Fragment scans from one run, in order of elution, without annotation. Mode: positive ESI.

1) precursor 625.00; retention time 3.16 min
305.158   100, 393.248   49, 306.161   15, 394.250   10, 120.081   6, 114.091   6, 150.078   5, 305.335   4, 91.055   3, 321.129   3

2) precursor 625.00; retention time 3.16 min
393.248   100, 305.158   92, 394.251   20, 306.162   12, 150.079   11, 114.092   9, 120.081   8, 227.176   7, 156.078   6, 110.071   6, 177.094   5, 91.055   5, 387.224   5, 380.216   5

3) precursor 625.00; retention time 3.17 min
393.248   100, 305.158   24, 394.251   20, 114.092   8, 227.176   8, 150.078   7, 120.081   6, 358.271   5, 156.078   4, 177.093   4, 409.220   4, 91.055   4, 110.071   4, 393.449   4

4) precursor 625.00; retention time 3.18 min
393.248   100, 394.251   20, 358.271   16, 114.092   13, 227.176   9, 120.081   8, 228.161   7, 380.216   6, 91.055   5, 177.094   5, 245.187   5, 451.216   4, 409.220   4, 156.078   4

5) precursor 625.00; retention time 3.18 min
393.248   100, 358.271   25, 394.250   19, 114.092   18, 120.080   13, 380.216   11, 91.055   10, 228.161   10, 177.092   9, 227.175   9, 392.215   9, 511.143   8, 451.216   7, 245.187   7

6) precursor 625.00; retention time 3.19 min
393.248   100, 91.055   37, 358.271   36, 86.097   34, 114.092   30, 380.217   29, 120.081   28, 70.065   24, 84.960   21, 394.252   20, 392.216   19, 177.092   18, 77.039   16, 511.144   15

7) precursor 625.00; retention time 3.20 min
393.247   100, 380.216   52, 120.081   45, 358.270   43, 91.055   38, 392.216   37, 511.142   36, 177.093   32, 114.091   31, 394.248   21, 451.217   21, 279.094   19, 174.149   19, 136.076   19

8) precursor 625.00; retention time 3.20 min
393.246   100, 380.215   72, 358.270   71, 91.054   65, 120.081   61, 392.216   57, 511.142   53, 379.100   42, 114.092   40, 177.093   40, 86.097   29, 279.095   28, 136.076   27, 134.097   26

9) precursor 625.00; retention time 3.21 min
358.271   100, 393.246   86, 380.217   73, 91.055   59, 511.144   59, 120.080   52, 379.100   52, 392.216   49, 177.094   38, 114.092   31, 100.113   30, 118.066   26, 86.097   25, 495.243   24

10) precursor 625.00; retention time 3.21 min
358.271   100, 393.247   88, 380.216   78, 511.144   72, 91.055   68, 120.081   53, 392.217   48, 379.101   43, 114.092   36, 177.094   35, 100.112   31, 134.097   27, 186.128   26, 136.077   25

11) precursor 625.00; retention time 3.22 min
380.216   100, 393.246   74, 511.143   70, 358.270   58, 91.055   57, 392.216   45, 120.081   38, 177.092   27, 114.092   26, 134.097   24, 381.219   21, 379.099   21, 136.076   21, 156.080   21

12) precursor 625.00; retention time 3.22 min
380.216   100, 393.245   62, 511.142   58, 91.055   48, 392.216   45, 120.081   30, 358.270   25, 177.093   25, 114.092   24, 455.150   22, 381.219   21, 156.080   19, 495.243   16, 134.096   16

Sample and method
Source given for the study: cover crops
Preparation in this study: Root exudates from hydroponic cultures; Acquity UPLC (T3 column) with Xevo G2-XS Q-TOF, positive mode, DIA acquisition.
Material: root exudate
Method: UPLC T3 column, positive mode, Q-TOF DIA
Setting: hydroponic
Title: CoverCrop RootExudates LCMS/MS DIA
